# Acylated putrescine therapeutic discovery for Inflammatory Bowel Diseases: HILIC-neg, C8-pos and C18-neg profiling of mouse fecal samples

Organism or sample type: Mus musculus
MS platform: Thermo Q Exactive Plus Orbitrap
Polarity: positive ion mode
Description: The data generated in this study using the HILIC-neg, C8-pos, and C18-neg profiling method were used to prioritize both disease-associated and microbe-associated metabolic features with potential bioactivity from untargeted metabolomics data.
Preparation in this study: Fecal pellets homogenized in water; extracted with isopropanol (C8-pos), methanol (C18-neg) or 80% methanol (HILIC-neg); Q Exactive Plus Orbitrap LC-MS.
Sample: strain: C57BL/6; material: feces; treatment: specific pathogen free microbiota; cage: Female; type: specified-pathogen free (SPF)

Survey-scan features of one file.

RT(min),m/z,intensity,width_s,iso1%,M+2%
7.63,658.977,3.2e5,7,-,-
7.63,765.894,1.1e6,7,-,-
7.63,578.930,7.1e5,8,-,-
7.63,659.228,6.0e5,6,-,-
7.63,579.180,4.1e5,8,-,-
7.63,858.284,4.1e5,5,-,-
7.64,659.478,4.0e5,7,-,-
7.64,412.415,3.7e5,4,-,-
7.64,544.509,1.6e6,4,40,10
7.64,766.229,5.7e5,7,-,-
7.64,999.735,4.9e5,7,106,-
7.65,673.170,1.5e6,9,-,-
7.65,765.225,1.1e6,9,125,-
7.65,648.222,6.0e5,8,-,-
7.65,648.473,5.4e5,7,-,-
7.65,843.609,5.0e5,7,25,-
7.65,658.495,1.5e6,9,-,-
7.65,611.536,1.3e6,6,44,-
7.65,578.679,1.0e6,8,-,-
7.65,637.215,7.3e5,6,-,-
7.65,395.367,3.9e5,4,34,-
7.65,884.544,3.8e5,6,69,-
7.66,578.427,8.0e5,8,-,-
7.66,673.540,4.1e5,3,52,-
7.66,644.489,3.9e5,7,-,-
7.66,447.276,3.3e5,3,-,-
7.67,750.550,1.5e6,7,117,-
7.67,383.367,7.7e5,3,31,-
7.67,567.923,6.8e5,9,-,-
7.67,829.268,5.2e5,8,-,-
7.67,647.971,5.2e5,7,-,-
7.67,690.567,4.4e5,3,40,-
7.67,637.717,3.8e5,7,-,-
7.67,740.521,1.6e6,3,46,13
7.67,461.360,9.7e5,3,34,-
7.67,977.722,6.6e5,9,115,-
7.67,636.964,6.1e5,6,119,-
7.67,497.397,3.3e5,3,-,-
7.68,567.672,1.0e6,9,45,-
7.68,843.275,3.9e5,7,-,-
7.68,644.154,1.0e6,10,-,-
7.68,843.943,4.3e5,4,-,-
7.69,658.829,7.2e5,10,-,-
7.69,369.352,1.5e6,4,32,-
7.69,404.389,9.9e5,4,29,-
7.69,556.666,9.1e5,8,-,-
7.69,556.415,8.3e5,8,23,-
7.69,688.551,5.8e5,5,55,-
7.69,572.525,4.2e5,5,-,-
7.70,438.347,3.8e5,5,-,-
7.70,626.209,9.4e5,7,42,-
7.71,368.389,1.7e6,4,17,-
7.71,625.958,7.7e5,8,119,-
7.71,556.916,6.4e5,8,-,-
7.71,557.167,4.6e5,7,-,-
7.71,735.875,1.7e6,7,39,-
7.71,956.211,1.3e6,9,63,-
7.71,578.514,4.1e5,4,-,-
7.71,829.602,3.6e5,5,-,-
7.71,432.355,3.3e5,5,-,-
7.72,828.599,5.5e5,6,135,-
7.72,955.709,1.3e6,9,-,-
7.72,615.202,1.2e6,7,-,-
7.72,813.923,7.4e5,8,121,-
7.72,443.409,5.8e5,3,-,-
7.72,447.383,5.2e5,4,40,-
7.72,397.346,3.5e5,4,-,-
7.72,1073.284,3.3e5,9,80,-
7.73,847.730,1.1e6,3,58,18
7.73,750.712,9.8e5,4,55,16
7.73,431.352,9.6e5,5,-,-
7.73,603.945,9.4e5,8,23,-
7.73,614.951,8.2e5,8,97,-
7.73,814.594,7.0e5,7,-,-
7.73,534.402,6.9e5,7,-,-
7.73,465.391,6.7e5,4,-,-
7.73,437.366,5.5e5,4,-,-
7.73,593.690,5.4e5,6,-,-
7.73,604.697,5.3e5,6,-,-
7.73,471.431,4.5e5,5,-,-
7.73,957.214,3.4e5,8,-,-
7.73,415.357,1.6e6,5,-,-
7.73,445.423,1.3e6,7,16,-
7.73,545.408,8.4e5,6,70,-
7.74,684.745,5.1e5,5,-,-
7.74,673.989,3.9e5,7,-,-
7.74,707.193,1.5e6,9,-,-
7.74,545.659,8.2e5,9,41,-
7.74,615.704,4.4e5,7,-,-
7.75,604.196,1.2e6,6,-,-
7.75,814.927,4.2e5,8,-,-
7.75,451.334,7.0e5,4,-,-
7.75,648.442,6.1e5,4,38,-
7.75,1050.769,4.3e5,6,100,-
7.75,1072.782,3.4e5,7,-,-
7.75,812.565,1.9e6,3,40,-
7.75,784.907,1.5e6,7,16,-
7.75,604.446,1.1e6,7,-,-
7.75,799.248,1.0e6,7,114,-
7.75,534.652,8.1e5,7,44,-
7.75,800.251,5.0e5,7,-,-
7.75,673.739,4.4e5,7,-,-
7.75,707.861,3.8e5,9,-,-
7.76,593.440,9.6e5,8,-,-
7.76,707.527,8.2e5,7,-,-
7.76,449.375,6.0e5,11,36,-
7.76,523.646,5.4e5,6,52,-
7.76,593.189,1.2e6,7,-,-
7.76,1028.756,4.9e5,7,-,-
7.76,431.383,3.4e5,5,-,-
7.76,592.493,3.4e5,5,-,-
7.76,663.232,3.4e5,7,-,-
7.77,444.441,1.2e6,5,31,-
7.77,582.684,5.2e5,7,-,-
7.77,427.415,7.8e5,5,29,-
7.77,534.903,4.9e5,7,-,-
7.77,502.446,3.9e5,5,42,-
7.78,449.396,1.9e6,4,31,-
7.78,770.566,1.2e6,7,-,-
7.78,784.573,1.1e6,8,56,-
7.78,652.227,3.9e5,7,-,-
7.78,692.517,1.9e6,8,-,-
7.78,785.241,1.2e6,7,-,-
7.78,592.938,1.0e6,7,26,-
7.78,589.447,8.4e5,4,44,-
7.78,799.917,7.3e5,7,-,-
7.78,1006.743,5.8e5,9,109,-
7.78,1029.258,5.8e5,8,-,-
7.78,693.186,3.9e5,6,-,-
7.78,1029.759,3.5e5,7,-,-
7.79,582.183,1.3e6,8,-,-
7.79,581.932,1.1e6,8,77,-
7.79,692.852,9.0e5,9,-,-
7.79,678.176,9.0e5,9,-,-
7.79,662.983,6.3e5,6,-,-
7.79,523.395,5.3e5,7,83,-
7.79,662.732,6.6e5,5,-,-
7.79,651.977,5.7e5,7,-,-
7.80,769.897,1.5e6,7,119,-
7.80,740.545,1.1e6,12,47,-
7.81,677.842,1.8e6,9,-,-
7.81,755.222,1.7e6,9,-,-
7.81,640.970,7.8e5,7,-,-
7.81,651.726,6.9e5,8,-,-
7.81,770.900,6.8e5,8,-,-
7.81,848.281,6.1e5,6,-,-
7.81,878.619,4.4e5,4,51,-
7.82,678.510,3.5e5,6,-,-
7.82,863.290,4.2e5,7,-,-
7.83,570.925,9.5e5,9,88,-
7.83,848.615,5.0e5,6,-,-
7.83,847.946,5.0e5,6,-,-
7.83,640.719,8.8e5,8,50,-
7.83,571.176,1.3e6,8,37,-
7.83,833.605,8.6e5,7,24,-
7.83,640.468,6.1e5,9,-,-
7.83,475.378,5.3e5,4,35,-
7.84,663.835,4.8e5,8,-,-
7.84,560.671,4.1e5,7,-,-
7.84,985.232,1.2e6,9,-,-
7.84,629.461,7.2e5,9,118,-
7.84,756.225,7.1e5,9,-,-
7.84,425.399,4.2e5,5,-,-
7.85,409.383,1.3e6,8,33,-
7.85,522.597,1.1e6,4,36,-
7.85,559.919,9.6e5,9,89,-
7.85,430.404,8.8e5,3,32,-
7.85,474.452,3.8e5,3,-,-
7.85,482.420,4.2e5,6,-,-
7.86,741.215,1.8e6,9,7,-
7.86,663.502,1.3e6,10,-,-
7.86,984.730,1.2e6,8,63,13
7.86,629.713,1.2e6,7,42,-
7.86,833.271,6.8e5,8,-,-
7.86,427.393,4.6e5,7,-,-
7.86,1079.790,3.5e5,6,150,-
7.86,986.235,3.5e5,8,-,-
7.86,727.209,3.4e5,7,-,-
7.87,833.940,5.9e5,7,-,-
7.87,818.930,1.0e6,8,-,-
7.88,834.274,3.3e5,9,-,-
7.88,712.535,3.2e5,7,-,-
7.88,548.912,8.3e5,9,-,-
7.88,549.665,3.4e5,5,-,-
7.88,818.595,8.1e5,7,58,-
7.88,741.884,3.7e5,7,-,-
7.89,560.170,1.2e6,9,-,-
7.89,804.589,9.9e5,7,-,-
7.89,458.420,8.2e5,3,30,-
7.89,625.501,5.9e5,5,44,-
7.89,687.998,3.6e5,7,101,-
7.89,617.514,3.4e5,5,48,-
7.89,549.163,9.6e5,9,-,-
7.89,819.264,8.1e5,7,-,-
7.89,427.378,7.7e5,4,-,-
7.89,549.414,6.9e5,8,-,-
7.89,581.454,6.7e5,13,42,-
7.89,554.515,6.4e5,5,37,-
7.89,706.598,6.3e5,4,-,-
7.89,537.906,6.1e5,7,-,-
7.89,471.342,5.4e5,5,30,-
7.89,620.546,4.7e5,4,50,-
7.89,1057.777,4.4e5,8,-,-
7.89,522.488,4.0e5,3,-,-
7.89,652.551,3.5e5,9,60,-
7.89,540.498,3.3e5,4,-,-
7.90,618.455,1.0e6,8,91,-
7.90,538.156,7.0e5,10,-,-
7.90,607.700,1.5e6,7,45,-
7.90,803.920,1.1e6,7,127,-
7.91,618.706,1.3e6,7,38,-
7.91,607.449,1.0e6,8,118,-
7.91,299.258,4.9e5,6,-,-
7.91,688.249,4.7e5,4,-,-
7.91,559.471,4.0e5,6,51,-
7.91,707.601,3.9e5,3,-,-
7.91,657.157,3.5e5,3,-,-
7.91,465.324,3.3e5,4,-,-
7.91,721.585,1.5e6,4,42,9
7.91,596.693,1.4e6,8,41,-
7.91,726.874,8.7e5,6,-,-
7.91,677.242,6.9e5,5,43,-
7.91,804.923,5.6e5,8,-,-
7.91,538.407,5.1e5,7,-,-
7.91,523.472,4.3e5,4,43,-
7.91,666.738,4.0e5,7,-,-
7.91,279.232,3.8e5,7,-,-
7.91,699.592,3.6e5,8,70,-
7.91,526.519,3.6e5,3,-,-
7.91,533.313,3.6e5,3,-,-
7.91,701.607,3.3e5,4,48,-
7.92,1058.279,4.6e5,9,75,-
7.92,789.244,1.3e6,9,52,-
7.92,446.371,1.1e6,5,-,-
7.92,697.523,1.1e6,8,-,-
7.92,665.985,6.2e5,5,114,-
7.93,580.530,1.9e6,4,40,9
7.93,452.362,1.3e6,6,-,-
7.93,481.382,6.2e5,4,33,-
7.93,700.491,5.3e5,5,-,-
7.93,437.375,5.1e5,4,-,-
7.93,676.992,4.0e5,6,-,-
7.93,469.344,4.4e5,5,-,-
7.93,552.499,3.6e5,4,-,-
7.94,789.579,1.7e6,8,18,-
7.94,654.979,8.7e5,5,93,-
7.94,698.556,7.5e5,3,46,-
7.94,867.963,4.1e5,5,-,-
7.94,488.433,3.8e5,6,-,-
7.94,608.452,3.3e5,8,-,-
7.94,596.442,1.3e6,6,77,-
7.94,655.230,1.1e6,6,51,-
7.94,585.937,1.1e6,9,-,-
7.94,395.367,7.9e5,4,37,-
7.94,425.378,7.3e5,5,39,-
7.94,586.188,5.6e5,7,-,-
7.94,602.512,5.3e5,5,45,-
7.94,526.899,4.6e5,9,-,-
7.94,592.436,3.4e5,5,-,-
7.95,628.551,7.2e5,3,37,-
7.95,683.182,5.4e5,8,-,-
7.95,853.621,3.6e5,7,-,-
7.95,516.394,3.6e5,4,-,-
7.96,697.189,1.9e6,9,-,-
7.96,418.404,1.8e6,3,-,-
7.96,585.686,1.5e6,9,-,-
7.96,789.913,1.1e6,8,-,-
7.96,585.436,1.1e6,9,28,-
7.96,739.552,1.0e6,5,-,-
7.96,625.551,8.9e5,6,46,-
7.96,453.394,8.0e5,3,31,-
7.96,666.236,7.3e5,6,-,-
7.96,734.629,5.6e5,7,-,-
7.96,575.182,5.6e5,9,-,-
7.96,447.360,4.9e5,4,-,-
7.96,867.294,4.0e5,4,127,-
7.96,882.304,3.7e5,7,-,-
7.96,774.569,1.8e6,8,117,-
7.96,760.562,1.7e6,9,11,-
7.96,442.405,4.1e5,4,-,-
7.96,1015.256,3.7e5,7,-,-
7.96,415.394,3.7e5,5,-,-
7.96,759.894,1.8e6,9,121,-
7.96,527.401,3.5e5,9,-,-
7.96,497.358,3.2e5,4,-,-
7.97,484.436,9.0e5,3,32,-
7.97,644.473,8.7e5,7,-,-
7.97,419.408,6.0e5,3,-,-
7.97,1035.764,5.1e5,8,131,-
7.97,516.143,4.3e5,7,48,-
7.97,1013.751,1.0e6,8,126,-
7.97,852.618,5.1e5,6,136,-
7.97,702.760,3.2e5,6,61,-
7.98,574.680,1.4e6,8,-,-
7.98,644.725,5.9e5,7,-,-
7.98,527.150,5.0e5,6,47,-
7.98,411.362,1.4e6,4,31,-
7.98,574.429,1.1e6,7,21,-
7.98,632.966,8.8e5,9,-,-
7.98,760.897,8.7e5,7,-,-
7.98,838.277,8.5e5,7,22,-
7.98,719.569,6.0e5,4,43,-
7.98,761.231,3.4e5,9,-,-
7.99,689.559,6.4e5,4,-,-
7.99,644.223,9.9e5,9,-,-
7.99,643.972,7.9e5,9,-,-
7.99,636.496,4.7e5,5,36,-
8.00,663.492,1.3e6,3,-,-
8.00,633.467,9.4e5,7,-,-
8.00,837.943,6.1e5,9,62,-
8.00,542.494,3.6e5,3,45,-
8.00,563.673,1.2e6,7,-,-
8.00,560.504,1.2e6,5,-,-
8.00,574.931,1.1e6,7,-,-
8.00,746.556,3.8e5,10,-,-
8.01,633.718,5.1e5,7,-,-
8.01,641.510,1.9e6,4,42,9
8.01,658.536,6.8e5,4,45,-
8.01,561.507,5.1e5,4,24,-
8.02,563.423,1.1e6,7,77,-
8.02,823.936,8.5e5,7,-,-
8.02,823.267,8.4e5,8,68,-
8.02,663.517,8.1e5,4,43,-
8.02,838.612,6.3e5,7,-,-
8.02,582.486,6.0e5,5,36,-
8.02,515.892,4.7e5,6,-,-
8.02,658.562,4.4e5,4,-,-
8.02,633.217,1.2e6,8,-,-
8.02,688.491,5.1e5,3,52,-
8.02,691.753,4.3e5,7,61,-
8.02,692.004,3.9e5,6,-,-
8.03,621.959,1.1e6,7,87,-
8.03,622.210,1.5e6,8,-,-
8.03,746.222,8.5e5,10,-,-
8.03,552.918,7.5e5,8,-,-
8.04,435.360,1.8e6,4,35,-
8.04,731.212,1.7e6,9,-,-
8.04,237.075,1.1e6,11,-,-
8.04,731.546,1.1e6,9,11,-
8.04,742.538,6.1e5,4,54,-
8.04,680.997,5.2e5,7,-,-
8.04,687.631,5.0e5,4,21,-
8.04,564.175,4.3e5,7,-,-
8.04,430.403,3.6e5,8,-,-
8.04,786.572,3.2e5,4,-,-
8.04,680.746,5.3e5,9,45,-
8.05,1086.798,3.4e5,8,-,-
8.05,732.598,1.2e6,4,47,12
8.05,610.953,1.0e6,8,28,-
8.05,552.414,9.2e5,6,-,-
8.05,306.277,5.8e5,9,-,-
8.05,665.655,5.7e5,3,46,-
8.06,611.204,1.6e6,8,43,-
8.06,823.602,1.0e6,9,-,-
8.06,754.580,8.9e5,4,49,13
8.06,669.489,5.8e5,7,115,-
8.06,680.496,4.4e5,7,-,-
8.06,717.205,4.1e5,8,-,-
8.06,552.667,1.1e6,9,35,-
8.06,716.871,9.1e5,8,-,-
8.06,361.327,7.2e5,10,15,-
8.06,622.711,5.9e5,7,-,-
8.06,670.242,4.4e5,6,-,-
8.06,1064.785,4.1e5,8,116,-
8.07,794.251,1.7e6,8,17,-
8.07,611.454,1.2e6,7,-,-
8.07,599.946,1.2e6,7,-,-
8.07,1087.300,4.4e5,6,-,-
8.07,808.592,1.1e6,8,129,-
8.08,600.197,1.5e6,9,48,-
8.08,541.410,6.7e5,7,88,-
8.08,541.661,9.3e5,7,-,-
8.08,794.585,1.2e6,9,-,-
8.08,600.448,1.1e6,8,-,-
8.09,449.375,1.1e6,3,33,-
8.09,530.905,6.8e5,6,-,-
8.09,1065.788,3.8e5,8,-,-
8.09,793.917,1.2e6,9,57,-
8.09,658.734,9.6e5,7,46,-
8.09,658.984,8.4e5,7,-,-
8.09,458.436,7.9e5,4,32,-
8.09,669.740,6.9e5,7,-,-
8.09,695.520,3.3e5,4,-,-
8.09,531.155,3.3e5,5,-,-
8.09,542.162,3.2e5,6,-,-
8.10,589.441,1.1e6,7,-,-
8.10,686.473,9.0e5,5,33,-
8.10,779.241,1.6e6,8,-,-
8.10,589.190,1.5e6,8,38,-
8.10,681.491,5.7e5,4,-,-
8.10,523.472,3.4e5,6,-,-
8.11,506.421,1.5e6,4,35,-
8.11,647.978,8.8e5,8,-,-
8.11,530.404,7.6e5,8,-,-
8.11,658.483,6.4e5,8,-,-
8.11,668.619,5.1e5,4,-,-
8.12,647.727,1.3e6,7,-,-
8.12,588.940,1.2e6,7,-,-
8.12,958.646,1.1e6,3,57,-
8.12,690.567,8.1e5,4,54,18
